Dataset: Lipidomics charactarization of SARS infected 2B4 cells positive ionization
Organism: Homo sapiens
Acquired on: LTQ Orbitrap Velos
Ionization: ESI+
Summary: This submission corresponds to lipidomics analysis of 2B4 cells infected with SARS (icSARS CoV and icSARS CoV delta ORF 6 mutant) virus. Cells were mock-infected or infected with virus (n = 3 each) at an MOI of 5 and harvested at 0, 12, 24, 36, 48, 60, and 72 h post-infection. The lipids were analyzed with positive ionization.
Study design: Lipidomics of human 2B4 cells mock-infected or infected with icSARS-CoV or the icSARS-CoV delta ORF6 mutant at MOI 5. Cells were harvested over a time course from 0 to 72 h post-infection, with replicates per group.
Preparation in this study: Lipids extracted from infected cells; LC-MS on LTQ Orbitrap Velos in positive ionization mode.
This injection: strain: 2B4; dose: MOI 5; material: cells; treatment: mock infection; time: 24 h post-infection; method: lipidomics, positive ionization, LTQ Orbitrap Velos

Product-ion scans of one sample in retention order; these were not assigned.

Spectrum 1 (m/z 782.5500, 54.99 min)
95.085:3 146.981:6 184.073:100 264.267:3 294.314:2 363.288:14 391.319:19 392.291:4 420.321:3 577.517:3 599.499:4

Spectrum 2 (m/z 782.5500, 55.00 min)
184.024:40 363.288:18 390.327:4 391.344:39 392.294:100 393.290:6 420.337:75 421.320:7 599.543:10 602.635:9 620.632:4 641.603:42 723.543:53 764.629:23

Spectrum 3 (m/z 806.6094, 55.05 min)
184.007:22 359.227:5 361.271:3 387.269:32 392.260:5 415.397:3 420.318:100 446.336:18 448.354:30 607.586:3 665.631:13 747.534:4 762.599:3 788.617:21

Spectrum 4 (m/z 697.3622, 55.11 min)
305.287:17 311.311:2 323.286:98 323.927:3 340.004:25 573.605:3 641.462:16 678.830:5 680.226:100

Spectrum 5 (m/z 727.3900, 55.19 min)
333.339:19 334.384:13 335.310:13 340.022:10 341.060:5 341.899:21 351.325:79 352.325:52 353.332:59 364.342:22 365.233:10 668.582:14 709.329:12 710.399:100

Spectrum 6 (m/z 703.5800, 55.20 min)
184.031:100 339.289:8 340.269:8 364.236:31 365.240:26 685.578:23

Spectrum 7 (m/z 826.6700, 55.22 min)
184.013:28 627.570:21 683.634:5 684.709:10 685.644:100

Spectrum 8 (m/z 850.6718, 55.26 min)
184.026:23 651.575:3 709.642:100 710.310:3 790.668:5 791.659:3

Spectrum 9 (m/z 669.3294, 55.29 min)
277.304:4 283.221:8 295.235:37 311.286:7 339.969:13 385.277:3 544.518:5 545.570:7 557.404:11 612.481:11 613.492:100 650.678:39 652.036:71 660.931:3

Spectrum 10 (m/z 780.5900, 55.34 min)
184.027:11 361.266:22 388.316:3 389.310:39 392.298:93 393.285:9 394.292:4 420.306:100 420.910:5 639.604:34 655.668:11 656.659:5 721.512:10 762.648:29

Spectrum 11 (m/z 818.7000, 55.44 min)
184.017:100 185.010:25 186.013:11 633.596:6 677.672:3 759.585:10 775.573:2 799.755:4 800.729:7

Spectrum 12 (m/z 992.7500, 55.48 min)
309.380:16 384.403:14 551.710:12 635.861:20 648.786:12 668.782:51 809.682:9 856.645:36 880.821:12 907.538:18 932.852:14 969.930:27 974.822:61 975.965:100

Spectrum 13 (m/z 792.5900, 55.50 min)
184.035:100 184.994:14 186.028:4 262.211:4 406.312:4 605.612:4 606.614:6 607.600:27 612.662:14 630.670:7 651.585:93 733.584:8 749.599:4 774.693:4

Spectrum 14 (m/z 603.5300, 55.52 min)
247.190:19 262.222:48 263.209:51 264.224:14 265.211:100 319.259:23 321.254:20 341.282:42 529.549:17 547.505:11 573.610:11 584.749:17 585.608:96 586.579:16

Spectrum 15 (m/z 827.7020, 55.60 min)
184.029:100 185.004:16 629.567:25 643.666:3 648.623:2 666.656:69 686.601:2 687.660:16 769.581:8 785.615:5 809.756:3 810.766:28

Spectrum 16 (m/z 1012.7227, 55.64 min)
850.745:100 851.745:46

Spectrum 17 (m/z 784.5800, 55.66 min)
184.013:100 185.012:4 392.294:8 393.290:8 394.296:4 420.316:4 421.302:6 600.504:4 601.549:6 622.635:4 643.623:68 724.540:25 725.531:35 766.664:6

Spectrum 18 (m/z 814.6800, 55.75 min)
184.010:100 184.993:9 629.579:36 634.732:2 652.671:8 673.635:20 754.617:2 755.595:6 795.718:2 796.692:42

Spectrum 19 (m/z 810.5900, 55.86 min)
184.023:67 420.336:8 421.326:12 422.351:6 618.631:7 625.564:7 627.597:7 630.662:100 632.673:11 648.671:48 669.651:39 750.596:16 751.592:50 792.690:7

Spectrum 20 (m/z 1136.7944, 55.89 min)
632.743:28 650.674:8 794.806:5 812.687:4 822.032:3 956.893:13 974.824:15 1118.841:100

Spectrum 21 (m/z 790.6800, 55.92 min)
184.032:100 185.022:14 605.567:29 649.573:4 772.705:7

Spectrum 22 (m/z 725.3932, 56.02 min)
333.314:21 339.983:17 351.343:100 361.251:6 362.264:7 364.237:21 365.255:20 666.509:6 669.534:4 706.739:3 708.234:64

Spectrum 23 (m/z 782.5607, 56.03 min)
184.020:56 363.268:8 391.323:13 392.293:32 393.301:6 420.331:41 421.330:5 599.535:17 602.629:10 620.627:4 627.537:4 641.633:30 723.510:100 764.635:12

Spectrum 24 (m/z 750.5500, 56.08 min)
93.069:3 95.085:4 119.085:4 121.101:3 129.055:3 133.101:4 184.073:100 185.076:26 186.077:13 266.283:3 361.272:6 364.261:6 387.288:21 390.275:3

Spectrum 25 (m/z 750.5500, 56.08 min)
184.026:33 185.023:9 185.992:5 359.244:10 361.243:21 364.252:100 365.219:6 387.277:42 390.262:78 392.284:31 609.575:16 626.608:4 707.538:4 732.517:33

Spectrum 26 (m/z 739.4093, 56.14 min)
265.221:4 339.963:20 347.355:30 365.351:100 378.272:5 379.350:4 598.538:2 603.561:3 683.564:3 722.289:52

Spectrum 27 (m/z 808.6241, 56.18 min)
93.070:2 95.085:3 121.101:3 135.116:2 146.981:2 184.073:100 322.346:6 389.304:35 417.335:4 420.322:9

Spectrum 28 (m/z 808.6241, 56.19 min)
184.024:13 389.315:34 392.308:10 417.346:5 420.303:100 420.963:6 628.669:4 667.638:10 749.555:10 790.662:15

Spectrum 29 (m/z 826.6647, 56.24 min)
184.009:100 185.028:3 504.399:3 627.567:85 628.484:2 641.576:4 683.624:3 684.641:5 685.626:76 686.298:3 725.550:2 766.617:8 767.582:7 808.620:3

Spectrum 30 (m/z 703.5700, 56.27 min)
183.993:100 184.792:2 339.242:5 340.247:7 364.228:25 365.244:22 685.597:24

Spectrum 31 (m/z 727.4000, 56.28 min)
333.355:26 335.415:16 342.047:16 351.320:83 352.323:32 353.343:55 364.242:63 365.244:43 366.308:15 586.668:23 667.518:15 668.540:100 709.726:63 710.418:79

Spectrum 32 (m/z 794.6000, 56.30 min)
183.980:100 184.967:3 406.242:3 434.326:8 523.455:4 526.355:4 614.714:4 653.554:84 670.611:5 735.527:22 776.632:3

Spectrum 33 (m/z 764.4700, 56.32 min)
95.085:3 109.101:2 184.073:100 185.076:22 186.077:10 322.013:4 640.599:3

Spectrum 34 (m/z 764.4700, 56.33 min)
184.014:74 185.008:21 186.006:9 321.993:21 322.991:6 378.255:7 389.416:14 390.405:43 407.410:32 408.420:100 623.544:22 640.634:18 746.858:13 747.498:36

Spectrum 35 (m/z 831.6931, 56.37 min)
184.022:100 184.899:5 668.709:2 669.716:12 705.597:3 771.525:2 772.588:4 773.587:3 787.633:4 788.644:6 813.723:33

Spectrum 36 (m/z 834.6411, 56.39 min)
93.070:3 95.085:4 105.069:3 107.085:3 119.085:6 121.101:3 129.054:4 133.101:4 184.073:100 185.076:6 203.179:6 361.272:22 376.392:10 474.369:16

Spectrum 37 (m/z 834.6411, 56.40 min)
184.008:7 361.246:15 420.324:3 449.358:3 474.364:100 475.045:5 693.640:5 816.670:12

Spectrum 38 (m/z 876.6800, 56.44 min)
183.990:27 526.355:2 577.589:5 590.521:1 603.458:2 605.536:1 691.752:4 735.726:6 740.600:1 794.601:1 817.733:3 858.743:1 859.773:1 876.692:100

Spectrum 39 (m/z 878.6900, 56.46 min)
183.994:100 184.949:3 577.545:5 579.655:5 592.648:2 605.645:3 695.709:2 737.680:10 742.663:3 761.673:3 796.696:4 810.691:3 819.656:5 861.812:3

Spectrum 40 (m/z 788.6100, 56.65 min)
184.036:100 185.025:4 603.553:11 647.630:18

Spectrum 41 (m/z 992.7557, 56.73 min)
386.185:2 608.800:2 635.598:3 650.757:6 668.791:100 830.708:48 838.888:2 856.662:8 907.696:2 908.605:3 972.826:6 974.726:8 975.763:9 984.391:3

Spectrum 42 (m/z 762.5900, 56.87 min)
184.022:100 185.008:17 186.023:6 577.524:15 621.606:5

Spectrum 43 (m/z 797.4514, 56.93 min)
184.012:30 184.977:3 423.411:78 459.238:4 616.622:4 617.621:3 634.670:2 655.572:3 656.583:8 737.548:10 738.559:6 779.424:6 780.436:100

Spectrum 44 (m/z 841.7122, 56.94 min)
184.030:100 656.628:14 700.687:4 717.657:7 781.632:3 782.628:3 823.749:30 841.718:6

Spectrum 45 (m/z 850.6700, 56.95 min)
124.999:2 184.073:38 484.322:3 670.608:1 688.617:2 850.672:100

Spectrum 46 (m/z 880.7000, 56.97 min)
183.983:100 184.987:21 185.997:8 506.614:3 579.556:3 593.591:3 594.567:3 697.698:2 739.640:5 793.419:3 821.692:3 862.564:3 863.633:17

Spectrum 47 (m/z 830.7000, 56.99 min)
184.015:100 185.008:14 186.012:3 668.677:12 689.705:5 771.528:4 787.601:10 812.736:11

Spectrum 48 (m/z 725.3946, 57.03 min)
333.349:27 339.992:17 351.330:100 361.328:7 362.288:11 364.233:31 365.255:29 601.634:3 627.625:2 666.536:11 669.588:9 707.554:23 708.394:52

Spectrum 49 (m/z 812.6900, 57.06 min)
184.034:4 264.265:4 265.272:3 619.689:5 620.694:5 627.609:7 630.744:23 631.711:87 632.673:100 633.666:10 634.680:10 648.705:9 649.697:41 650.668:43

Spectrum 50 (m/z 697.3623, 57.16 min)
305.279:16 311.284:5 323.294:100 339.975:22 411.405:17 573.479:5 599.630:3 633.779:4 640.678:2 641.508:10 678.722:12 679.742:22 680.375:71

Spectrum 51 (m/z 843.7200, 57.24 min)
184.003:100 184.988:23 186.087:6 459.268:2 505.204:5 658.635:3 718.640:2 783.667:2 824.728:15 825.733:31

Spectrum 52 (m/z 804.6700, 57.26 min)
183.996:100 184.975:23 185.992:8 385.226:5 420.281:16 605.561:40 619.592:4 621.581:3 663.741:12 680.647:25 681.621:5 745.487:15 761.577:4 786.553:7

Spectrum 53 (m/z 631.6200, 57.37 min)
264.271:100 265.237:27 282.260:6 366.385:3 384.413:3 408.399:3 600.682:9 601.680:7 612.691:55 613.647:45

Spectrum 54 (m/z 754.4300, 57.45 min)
339.992:19 340.991:5 361.348:11 362.388:33 363.278:6 379.389:34 380.387:100 392.308:21 393.318:7 394.306:4 613.606:10 695.541:9 736.734:16 737.440:44

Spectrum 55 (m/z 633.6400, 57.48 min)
264.265:4 265.267:7 266.265:40 267.266:14 284.276:8 285.270:3 366.394:3 367.375:2 614.694:79 615.659:100 616.600:2

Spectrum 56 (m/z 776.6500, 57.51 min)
184.017:100 185.004:8 385.241:13 387.287:3 390.252:8 392.295:35 577.555:4 591.564:9 635.603:4 733.540:2 758.594:6

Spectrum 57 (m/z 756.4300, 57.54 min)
184.013:19 342.047:16 362.428:33 364.357:18 379.394:39 380.368:100 381.371:27 382.446:23 390.260:14 392.356:11 393.382:9 615.639:12 697.590:38 739.227:94

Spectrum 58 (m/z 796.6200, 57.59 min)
184.040:100 185.057:5 521.471:6 523.499:10 551.512:7 615.673:8 616.668:19 634.662:10 655.634:81 736.639:5 737.594:48 753.567:4 778.633:5 779.690:6

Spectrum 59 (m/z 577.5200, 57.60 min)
135.038:10 149.100:7 165.081:7 237.210:12 239.176:51 247.284:19 265.206:100 313.226:7 321.262:34 341.350:7 503.503:24 521.489:7 559.496:14 568.972:9

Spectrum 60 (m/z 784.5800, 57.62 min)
183.999:100 337.231:8 390.253:28 392.258:97 393.311:38 395.400:10 420.285:14 446.323:25 448.341:45 474.346:7 643.622:17 724.511:37 725.513:37 766.610:30

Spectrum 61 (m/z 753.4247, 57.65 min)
340.003:19 361.391:33 379.379:100 736.354:40

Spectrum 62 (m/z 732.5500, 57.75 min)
183.992:100 313.243:3 341.300:12 364.260:11 369.351:4 392.292:50 393.300:6 394.368:3 420.324:19 591.591:11 714.595:15

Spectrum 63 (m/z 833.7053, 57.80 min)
184.039:100 281.050:6 355.062:21 356.052:13 357.072:5 649.626:5 709.715:6 746.611:4 747.623:17 774.542:13 775.557:9 790.608:6 815.730:9 816.524:5

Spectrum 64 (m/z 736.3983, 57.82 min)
95.085:3 131.085:2 184.073:100 185.076:23 186.077:12 294.315:2

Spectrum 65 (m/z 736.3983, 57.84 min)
184.010:100 184.998:29 186.016:11 376.299:4 378.359:6 425.478:13 426.421:5 551.572:5 594.747:3 595.653:28 612.604:3 701.725:11 718.539:12 719.579:9

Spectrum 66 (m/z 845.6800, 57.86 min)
184.025:100 185.012:11 459.170:3 505.144:3 507.295:4 585.649:3 660.641:15 731.551:2 785.623:3 786.588:6 787.636:4 827.720:6

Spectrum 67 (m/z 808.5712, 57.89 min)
184.030:76 361.267:18 389.328:9 392.289:12 417.325:7 420.318:26 448.383:100 625.574:10 628.683:14 630.652:17 646.758:6 667.613:18 749.560:61 790.658:24

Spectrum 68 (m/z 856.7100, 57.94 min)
184.023:68 185.014:15 186.064:4 673.664:4 694.711:100 695.351:5 715.703:22 769.533:13 770.510:4 796.689:28 797.630:35 798.628:8 813.596:8 838.767:9

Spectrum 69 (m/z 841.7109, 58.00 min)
184.011:100 184.834:3 656.618:12 700.705:2 717.665:3 718.756:2 759.507:4 780.738:2 781.704:14 782.644:9 783.592:2 823.757:31

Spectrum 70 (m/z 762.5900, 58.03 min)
184.002:100 184.998:20 186.014:8 577.527:15 621.644:5

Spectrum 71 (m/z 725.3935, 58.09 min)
333.320:22 339.992:18 351.331:100 361.265:14 362.265:16 364.268:54 365.271:44 601.600:3 627.641:4 666.518:27 682.520:3 706.607:3 707.637:25 708.393:51

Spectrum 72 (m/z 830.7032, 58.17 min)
184.073:100 185.076:16 186.078:4 266.283:5 284.293:8 384.380:4 632.629:3 650.642:49

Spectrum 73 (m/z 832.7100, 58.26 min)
183.987:3 266.919:2 281.011:6 355.040:26 356.033:5 429.069:3 503.093:4 668.707:10 669.719:30 670.693:100 773.552:3 814.875:4

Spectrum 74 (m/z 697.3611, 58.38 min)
209.241:2 305.325:16 311.282:9 312.353:3 323.290:100 340.017:22 573.547:10 599.604:7 638.608:3 641.414:23 678.686:22 679.774:39 680.390:63

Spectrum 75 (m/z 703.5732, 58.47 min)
184.034:100 339.279:3 340.275:3 364.251:11 365.252:11 685.616:17

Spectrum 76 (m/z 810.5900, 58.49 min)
183.988:37 264.209:4 391.291:3 420.284:10 448.340:15 618.602:5 625.531:4 630.613:100 632.636:11 648.641:42 669.639:9 750.575:5 751.528:18 792.685:7

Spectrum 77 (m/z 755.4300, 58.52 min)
340.013:18 341.990:16 361.417:31 362.412:19 363.393:29 379.330:100 380.370:58 381.459:82 392.335:23 393.375:29 614.580:23 696.578:20 737.798:32 738.437:71

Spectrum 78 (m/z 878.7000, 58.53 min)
183.991:27 737.650:100 738.367:3

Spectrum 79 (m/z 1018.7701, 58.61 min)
383.157:14 450.514:13 674.003:14 687.689:14 838.870:39 866.768:14 882.599:34 896.940:14 933.631:25 936.599:16 959.817:15 996.997:16 1000.763:80 1018.759:100

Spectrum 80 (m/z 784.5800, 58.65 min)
184.014:100 184.989:5 390.249:9 392.280:18 393.311:7 446.320:9 448.355:7 599.522:4 600.521:4 601.603:5 643.623:9 724.532:24 725.544:29 766.673:8

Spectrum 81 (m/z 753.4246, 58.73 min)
339.958:19 361.341:36 362.223:4 364.352:2 379.348:100 392.278:18 393.265:11 736.228:48

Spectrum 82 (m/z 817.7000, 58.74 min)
184.014:100 184.992:21 185.985:5 798.708:12 799.715:20

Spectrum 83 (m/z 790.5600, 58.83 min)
184.037:33 185.029:5 605.590:100 649.577:11 731.542:2 747.567:2

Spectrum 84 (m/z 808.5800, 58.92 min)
184.042:100 361.264:7 392.330:11 417.339:7 420.344:19 448.376:37 537.548:10 625.551:11 628.731:15 646.681:7 667.645:15 683.728:12 749.570:64 790.708:13

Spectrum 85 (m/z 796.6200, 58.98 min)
184.003:100 184.992:5 523.469:18 537.512:7 549.498:45 551.554:11 615.662:10 616.617:17 634.665:28 655.556:57 737.553:42 778.802:5 779.579:5 796.610:10

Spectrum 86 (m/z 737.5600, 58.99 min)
184.033:82 184.982:36 263.237:63 351.273:27 475.281:19 591.692:55 601.578:18 613.649:64 639.557:21 681.635:90 701.752:23 702.599:100 719.704:77 720.640:58

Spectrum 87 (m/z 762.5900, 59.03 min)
183.992:100 184.971:20 185.969:9 577.551:18 621.634:2

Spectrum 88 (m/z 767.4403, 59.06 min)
183.992:43 185.065:4 339.950:13 375.359:34 393.340:100 394.080:3 526.441:4 625.531:5 626.538:32 642.676:3 707.501:14 708.590:7 749.790:10 750.441:29

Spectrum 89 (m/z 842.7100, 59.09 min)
184.024:100 185.026:6 459.263:3 505.241:5 657.582:15 680.686:4 701.672:89 702.287:3 781.670:7 782.695:60 783.657:24 823.714:5 824.759:24 825.624:4

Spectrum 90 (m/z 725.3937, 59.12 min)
333.351:24 340.004:19 351.365:100 361.294:12 362.289:15 364.287:49 365.266:41 600.668:2 601.587:4 627.658:4 666.545:27 681.629:3 706.640:3 708.173:71

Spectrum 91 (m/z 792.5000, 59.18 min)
183.992:50 184.944:5 321.950:18 322.948:4 417.401:13 418.415:47 435.431:33 436.436:100 606.584:7 607.571:36 651.562:70 733.514:6 774.709:8 775.463:22
